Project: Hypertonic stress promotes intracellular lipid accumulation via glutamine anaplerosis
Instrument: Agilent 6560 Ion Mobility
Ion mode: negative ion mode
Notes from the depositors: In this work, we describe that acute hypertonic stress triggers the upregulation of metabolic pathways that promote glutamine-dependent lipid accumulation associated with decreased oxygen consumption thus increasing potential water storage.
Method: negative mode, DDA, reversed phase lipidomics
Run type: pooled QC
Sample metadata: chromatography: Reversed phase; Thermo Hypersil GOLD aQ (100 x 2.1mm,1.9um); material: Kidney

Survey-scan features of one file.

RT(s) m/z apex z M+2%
670 325.1845 1.3e4 1 -
670 705.4709 1.2e4 1 26
670 745.5033 2.6e6 1 10
670 821.5340 2.2e5 1 15
670 881.5185 1.1e5 1 18
670 739.4674 2.3e4 1 24
670 757.5043 1.5e4 - -
671 769.5029 2.5e5 1 -
671 722.4977 9.0e4 1 12
671 795.5186 2.7e5 1 -
672 531.3503 5.5e4 1 9
672 783.5221 3.1e4 - -
672 530.3529 1.3e4 - -
672 710.4763 2.5e4 1 -
672 718.4788 1.5e4 - -
673 797.5319 1.3e5 - -
673 782.5327 2.4e4 - -
673 764.5226 1.9e4 1 -
673 758.5277 1.1e4 1 -
673 847.5465 2.6e4 - -
673 784.5336 1.6e4 - -
673 760.5439 1.6e4 1 -
673 173.0454 1.2e4 - -
674 731.4870 7.0e4 1 16
674 765.4853 2.0e4 1 29
674 766.5358 1.2e4 1 -
674 771.5184 7.6e5 1 13
674 831.5030 1.2e5 1 -
674 505.3510 2.9e4 - -
674 833.5206 2.1e4 1 -
674 785.5362 1.8e4 1 -
675 798.5322 1.4e5 1 12
675 907.5339 1.0e5 1 18
675 719.5328 9.8e4 1 11
675 874.5605 1.7e4 1 25
676 473.2819 1.6e4 - -
678 165.0192 4.3e4 1 -
680 1354.7835 2.8e4 1 -
682 745.5498 3.1e5 1 12
687 736.4920 7.9e4 1 12
688 748.5137 4.3e5 1 11
688 778.5138 6.5e4 1 15
689 540.4633 1.2e4 1 -
690 807.5021 4.7e4 1 13
690 857.5186 2.3e5 1 14
690 742.5467 1.9e4 1 -
691 824.5445 9.9e4 1 -
691 718.4807 1.7e4 - -
693 774.5292 6.1e5 1 12
693 549.5248 2.5e4 - -
695 744.4969 1.5e4 - -
696 883.5344 4.4e5 1 15
696 808.5457 1.6e4 1 -
697 833.5183 1.2e5 1 15
699 797.5333 6.1e4 - -
700 686.4764 5.8e4 1 -
700 365.3425 1.4e4 - -
700 719.4878 6.4e4 1 -
702 760.4952 4.1e4 1 -
703 1475.0319 1.4e4 1 -
704 795.5179 1.3e4 - -
704 745.5030 9.6e5 1 -
704 754.5020 1.9e4 1 21
704 1492.0126 1.4e4 1 45
706 786.5121 1.7e4 1 -
706 847.5481 1.2e4 1 -
707 780.5190 1.2e4 - -
708 782.5071 1.1e4 1 -
709 812.5436 1.4e4 1 -
710 823.5485 2.2e4 - -
712 313.0781 1.8e4 1 22
712 165.0405 1.5e4 1 -
712 239.0592 1.5e4 1 19
713 733.5500 1.2e5 - -
714 579.5351 1.4e4 1 -
714 694.4813 4.7e4 1 -
714 732.4841 3.9e4 1 -
714 771.5184 3.7e5 1 -
716 747.5180 1.9e5 - -
718 758.4998 3.2e4 - -
718 708.5180 2.3e4 1 -
719 828.5627 5.5e5 1 12
719 850.5607 4.2e5 1 15
719 784.5475 2.5e4 - -
719 785.5414 1.4e4 1 17
721 1109.6939 2.4e4 1 23
721 1063.6886 1.3e4 1 25
722 876.5760 1.8e5 1 17
723 773.5339 6.5e5 - -
723 736.4925 7.5e4 1 -
723 843.5386 6.7e4 1 15
724 762.5133 1.9e5 1 -
724 554.4789 4.6e4 1 8
725 847.5343 1.2e4 1 -
726 800.5458 2.1e5 1 -
726 808.5419 3.4e4 1 -
727 869.5548 1.7e5 1 16
727 788.5313 1.2e5 1 16
728 580.4948 9.1e4 1 10
729 1515.0843 4.1e4 1 44
729 1496.0863 1.2e4 1 44
729 740.5470 2.4e6 1 10
729 739.5397 1.3e5 - -
729 1482.0982 1.0e5 1 42
729 909.5493 4.6e4 1 -
729 1481.0893 1.3e4 - -
730 1462.0486 1.8e4 1 52
730 720.4976 2.6e5 1 14
730 767.4998 1.6e4 1 21
730 713.4949 1.5e4 - -
732 712.4919 3.1e4 - -
733 661.5197 2.4e4 1 -
733 746.5125 9.9e4 - -
734 734.5338 6.3e4 1 12
734 759.5171 4.5e4 - -
734 793.5165 1.8e4 1 23
734 473.3999 1.5e4 1 -
734 814.5588 1.5e4 - -
734 753.5408 7.2e4 1 13
735 732.5005 1.2e4 - -
735 859.5342 6.1e5 1 14
735 810.5649 8.3e4 1 16
735 760.5467 6.1e4 1 -
736 836.5802 3.9e4 1 20
738 826.5604 8.2e5 1 14
738 819.5368 1.7e4 - -
738 1608.1181 1.1e4 1 63
738 750.5294 9.0e5 1 11
738 1532.0905 2.8e4 1 -
738 1456.0601 1.6e4 1 39
738 723.5127 1.3e4 1 -
739 1591.0785 1.4e4 1 -
739 852.5761 3.1e5 1 15
740 1482.0779 4.8e4 1 43
740 1558.1041 4.7e4 1 -
740 878.5905 3.6e4 1 21
740 1584.1197 2.2e4 1 53
740 112.9853 1.2e4 - -
740 844.5331 1.7e4 - -
741 776.5452 2.3e6 1 11
741 1508.0903 8.6e4 1 44
741 663.5353 1.4e4 1 14
741 1529.1229 1.4e4 1 58
742 1453.1051 1.9e4 1 46
742 1470.0535 1.4e4 1 -
743 799.5495 2.0e5 - -
743 1555.1391 1.2e4 1 50
743 738.5082 2.2e5 1 -
743 1479.1105 1.2e5 1 44
743 825.5655 2.6e4 - -
744 747.5662 1.9e6 1 11
744 1450.1309 6.6e4 1 42
744 687.5442 3.1e4 - -
744 1441.0724 1.7e4 1 38
744 815.5541 1.4e4 1 17
745 809.5177 1.9e4 1 -
745 834.5631 3.9e4 - -
746 1506.1271 5.0e4 1 -
746 911.5648 7.0e4 1 18
746 1505.1037 5.5e4 - -
746 1497.0656 1.2e4 - -
747 1588.1154 4.2e4 1 49
747 1467.0881 1.3e4 1 52
747 1485.2006 2.5e4 1 39
747 885.5505 2.5e6 1 14
747 782.6383 4.1e5 1 12
747 781.6312 1.9e4 - -
747 1540.1956 1.7e4 1 46
748 1643.1091 2.8e4 1 53
748 860.5756 1.4e4 - -
748 1623.1857 1.3e4 1 59
748 764.5241 2.2e5 1 13
748 1617.0938 2.9e4 1 -
749 835.5352 3.8e5 1 13
750 1514.1814 1.7e4 1 49
750 1633.0674 1.2e4 1 -
750 1449.0777 1.9e4 - -
751 744.5628 6.4e4 1 -
752 746.5134 9.1e5 - -
752 1494.0323 1.2e4 1 -
752 1478.0584 4.7e4 - -
753 1496.0606 1.4e4 - -
753 1508.0905 5.3e4 - -
753 1504.0739 4.2e4 - -
753 716.5174 3.5e4 1 13
753 1446.0533 1.6e4 1 49
754 861.5504 5.7e5 1 14
754 1593.0946 2.2e4 1 -
755 772.5291 2.6e5 - -
755 1534.1052 6.8e4 1 -
755 1619.1055 2.0e4 - -
755 864.5611 1.8e4 - -
755 747.5193 9.8e5 - -
755 568.4947 6.2e4 1 10
756 1530.0885 1.5e4 1 -
757 802.5609 1.5e6 1 11
757 1560.1201 4.2e4 1 48
757 1620.1191 1.9e4 - -
757 784.5445 1.7e4 - -
757 1568.1117 1.2e4 1 -
758 688.4925 1.2e5 1 11
758 1595.1273 1.7e4 1 23
758 836.5813 2.9e5 1 -
759 1586.1339 1.5e4 1 -
759 677.5514 1.2e4 - -
760 1532.1013 2.1e4 - -
760 1472.0673 1.4e4 1 -
760 862.5788 1.6e5 1 17
761 714.5085 2.4e5 1 -
761 840.5772 1.3e4 - -
762 773.5351 3.6e5 1 -
762 696.4975 1.2e5 1 -
762 1533.1063 1.5e4 - -
762 811.5343 5.0e4 1 -
763 165.0408 1.2e4 - -
764 873.5503 9.3e4 1 15
764 830.5824 6.0e4 1 -
765 828.5765 4.3e5 1 -
765 760.5151 3.2e5 1 12
766 845.5535 2.5e4 1 -
767 810.5639 3.1e5 1 -
767 786.5464 1.1e5 1 17
767 911.5653 1.6e4 1 -
768 866.5944 1.3e4 1 12
768 1581.1740 1.8e4 1 63
768 1529.1491 1.8e4 1 41
769 1555.1639 2.4e4 1 48
769 1563.1644 1.8e4 1 -
769 1514.1206 1.7e4 1 -
769 1589.1814 1.2e4 1 -
770 750.5803 4.3e4 1 -
770 797.6051 2.7e6 1 11
770 1513.1248 1.5e4 - -
771 1550.2087 1.2e5 1 42
771 1549.2004 1.4e4 - -
772 796.5981 1.3e5 - -
772 1501.1331 6.0e4 1 46
772 752.5289 1.6e4 - -
772 1475.1175 1.4e5 1 43
772 734.5338 3.8e4 1 -
772 737.5819 2.0e4 1 -
773 722.5136 1.8e6 1 -
773 1498.0645 1.3e4 - -
773 1446.0313 4.4e4 1 47
774 1472.0475 3.7e4 1 58
774 748.5291 7.7e5 1 -
774 1499.0679 1.4e4 - -
774 1640.1663 1.1e4 1 -
775 709.5520 1.1e5 1 11
775 775.5481 1.0e5 - -
777 878.5914 7.7e4 1 -
777 1614.1479 1.6e4 1 45
777 702.5082 1.6e4 1 12
777 1591.1979 1.3e4 1 50
777 849.5609 1.1e4 1 -
778 790.5556 1.6e5 1 -
778 801.5656 1.2e5 - -
778 1543.1467 1.5e4 - -
778 1504.1414 1.3e4 - -
778 861.5501 6.6e5 1 13
778 1516.1109 1.8e4 1 -
778 1542.1242 1.2e4 - -
778 663.5722 1.8e4 - -
778 1565.1829 1.7e4 1 45
779 672.4976 2.0e5 1 -
779 816.5761 9.6e4 1 16
779 871.5702 5.9e4 1 -
779 1544.1452 1.7e4 - -
780 728.5247 2.3e4 - -
780 812.5813 6.1e5 1 13
780 864.6115 9.1e4 1 19
781 795.5304 2.7e4 - -
781 1518.1211 2.2e4 1 57
781 1466.0914 1.2e4 - -
781 838.5969 5.1e5 1 15
781 750.5439 4.0e5 1 13
781 1545.1409 1.4e4 - -
782 787.5413 4.4e4 - -
782 1492.1043 1.4e4 1 63
782 724.5285 3.7e5 1 12
783 796.5353 1.5e4 - -
783 821.5516 3.7e4 1 -
783 1530.1430 1.6e4 1 -
783 1442.0908 1.5e4 1 44
783 736.5502 3.2e5 1 11
784 1468.1049 1.5e4 1 -
785 582.5107 9.4e5 1 8
785 913.5809 9.1e4 1 17
785 536.5049 5.9e4 1 11
785 847.5698 4.5e4 1 -
785 572.4813 1.5e4 1 40
785 1546.1402 1.2e4 1 -
786 674.5121 7.8e4 1 14
786 599.5004 2.2e4 1 12
788 740.5240 1.3e5 1 13
788 700.5271 5.6e4 - -
788 827.5820 2.3e4 - -
788 608.5258 1.3e4 1 -
788 710.5130 3.1e4 1 13
789 887.5663 2.3e6 1 15
789 698.5131 1.2e5 1 -
790 1605.1301 3.8e4 1 46
790 955.5521 1.6e4 1 19
790 1631.1416 1.2e4 1 -
791 873.5812 1.9e4 1 -
792 581.5258 1.2e4 - -
793 786.5300 7.1e4 - -
793 701.5277 2.7e4 1 27
793 1410.8460 2.0e4 1 35
793 666.5093 1.2e4 1 17
794 762.5657 1.2e6 1 11
794 880.6073 1.2e5 1 17
794 1480.1286 3.0e4 1 42
794 1506.1434 2.0e4 1 -
794 826.5949 1.4e4 - -
794 854.5920 4.2e5 1 15
794 788.5814 3.8e5 1 -
794 875.5666 3.7e4 1 15
794 842.5919 1.9e4 1 19
794 1598.1695 1.5e4 1 51
795 792.5551 6.3e4 1 19
795 1572.1544 2.3e4 1 69
795 800.5761 1.4e4 - -
795 815.5983 2.3e4 - -
796 1484.1037 2.7e4 1 51
796 1510.1180 1.6e4 1 -
796 1522.1406 6.9e4 1 45
796 733.5468 4.1e4 1 16
796 1496.1223 1.4e4 1 49
796 1548.1553 3.7e4 1 47
796 1614.1663 2.2e4 1 -
797 766.5395 8.0e5 1 12
797 778.5608 3.7e5 1 12
797 1500.0998 1.3e4 1 -
798 1526.1160 8.7e4 1 49
798 1538.1360 5.2e4 1 46
798 837.5505 1.2e4 - -
799 1552.1314 1.9e4 1 53
799 759.5620 1.5e4 - -
800 804.5772 3.4e6 1 12
800 1564.1530 2.8e5 1 49
800 872.5634 1.5e4 - -
800 901.5807 1.4e4 - -
802 1623.1411 2.2e4 1 57
803 863.5661 3.4e5 1 14
804 1476.1000 7.5e4 1 42
804 716.5240 6.7e5 1 10
804 584.5256 1.9e4 1 14
804 1534.1186 1.4e4 1 -
805 1590.1684 1.5e5 1 -
805 774.5446 1.3e5 - -
806 1502.1155 8.0e4 1 49
806 1649.1560 1.5e4 1 51
806 770.5691 1.3e4 1 -
806 1460.0756 1.3e4 1 43
807 830.5922 1.7e6 1 13
807 742.5397 5.6e5 1 14
807 775.5499 1.8e5 - -
807 775.5913 1.0e5 1 -
807 1616.1828 5.1e4 1 56
807 1529.1334 3.7e4 1 19
807 686.5129 1.3e4 1 -
807 1561.1547 1.1e4 - -
808 801.6084 1.8e4 1 19
808 1327.0763 4.1e4 - -
808 586.4972 3.7e4 1 43
808 613.5160 3.4e4 - -
809 1326.0710 1.2e4 - -
810 1356.1030 1.2e5 1 40
810 1318.0661 1.2e4 1 -
810 596.5318 6.1e6 - -
810 1382.1186 1.6e5 1 43
810 1294.0666 1.6e5 1 38
811 1302.0718 1.3e5 1 42
812 598.5330 1.5e6 - -
812 1268.0506 9.1e4 1 36
812 552.5273 6.6e4 - -
812 600.5386 3.0e4 1 -
812 1148.0523 3.0e4 - -
812 614.5197 1.4e4 - -
812 1328.0859 6.1e4 1 -
813 1149.0557 2.7e4 1 12
813 597.5318 5.6e6 - -
813 550.5210 9.2e5 1 -
814 599.5362 2.1e5 - -
814 1366.1208 1.2e4 - -
814 1408.1325 1.4e4 1 -
814 248.9724 3.4e4 1 -
814 860.7705 1.7e4 1 -
815 1276.0560 1.3e5 1 42
816 834.7548 1.3e4 1 -
816 724.5291 2.6e5 1 -
817 801.5750 4.9e4 - -
817 1305.0860 3.4e4 1 18
817 1340.0772 3.0e4 1 43
818 864.6065 4.9e4 1 -
818 812.5739 4.3e4 1 -
818 792.5649 3.1e4 1 -
819 889.5814 3.5e5 1 15
819 873.5839 2.0e4 1 -
